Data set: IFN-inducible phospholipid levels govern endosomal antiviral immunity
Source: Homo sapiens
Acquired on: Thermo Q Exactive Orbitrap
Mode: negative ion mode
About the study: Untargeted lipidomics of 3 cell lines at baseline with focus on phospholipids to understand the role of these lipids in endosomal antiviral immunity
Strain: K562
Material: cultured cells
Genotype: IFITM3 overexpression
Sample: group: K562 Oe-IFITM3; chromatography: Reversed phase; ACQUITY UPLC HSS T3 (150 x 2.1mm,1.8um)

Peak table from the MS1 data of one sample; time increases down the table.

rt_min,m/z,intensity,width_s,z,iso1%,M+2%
10.14,691.540,6.5e3,26,-,-,-
10.14,847.629,6.3e3,11,-,-,-
10.14,229.145,6.2e3,20,-,-,-
10.15,270.976,8.5e3,69,-,-,-
10.15,223.935,6.9e3,27,-,-,-
10.15,698.444,5.3e3,7,-,-,-
10.17,543.361,2.4e4,4,1,42,-
10.17,497.302,8.4e3,4,-,-,-
10.17,255.223,6.5e3,15,-,-,-
10.17,281.213,6.2e3,8,-,-,-
10.17,205.160,4.9e3,9,-,-,-
10.18,174.829,1.1e4,19,-,-,-
10.18,201.941,6.9e3,58,-,-,-
10.18,417.182,6.5e3,16,-,-,-
10.18,222.952,5.6e3,16,-,-,-
10.18,302.964,5.5e3,27,-,-,-
10.18,781.572,5.4e3,6,-,-,-
10.18,722.456,5.4e3,8,-,-,-
10.18,454.107,5.3e3,18,-,-,-
10.18,316.922,4.6e3,10,-,-,-
10.18,324.225,4.4e3,8,-,-,-
10.20,196.994,9.1e3,98,-,-,-
10.20,563.224,8.2e3,11,-,-,-
10.20,289.947,6.3e3,46,-,-,-
10.20,191.946,5.7e3,13,-,-,-
10.20,203.991,5.3e3,16,-,-,-
10.20,178.966,4.3e3,9,-,-,-
10.22,211.920,6.5e3,50,-,-,-
10.22,440.153,5.6e3,10,-,-,-
10.22,243.197,5.0e3,10,-,-,-
10.22,313.193,4.3e3,12,-,-,-
10.22,237.872,4.0e3,7,-,-,-
10.22,255.161,3.7e3,6,-,-,-
10.24,585.401,1.7e4,18,-,-,-
10.24,257.177,5.4e3,21,-,-,-
10.24,423.164,5.2e3,5,-,-,-
10.24,248.961,5.1e3,16,-,-,-
10.24,253.146,4.4e3,10,-,-,-
10.25,240.926,6.6e3,37,-,-,-
10.25,491.321,6.2e3,7,-,-,-
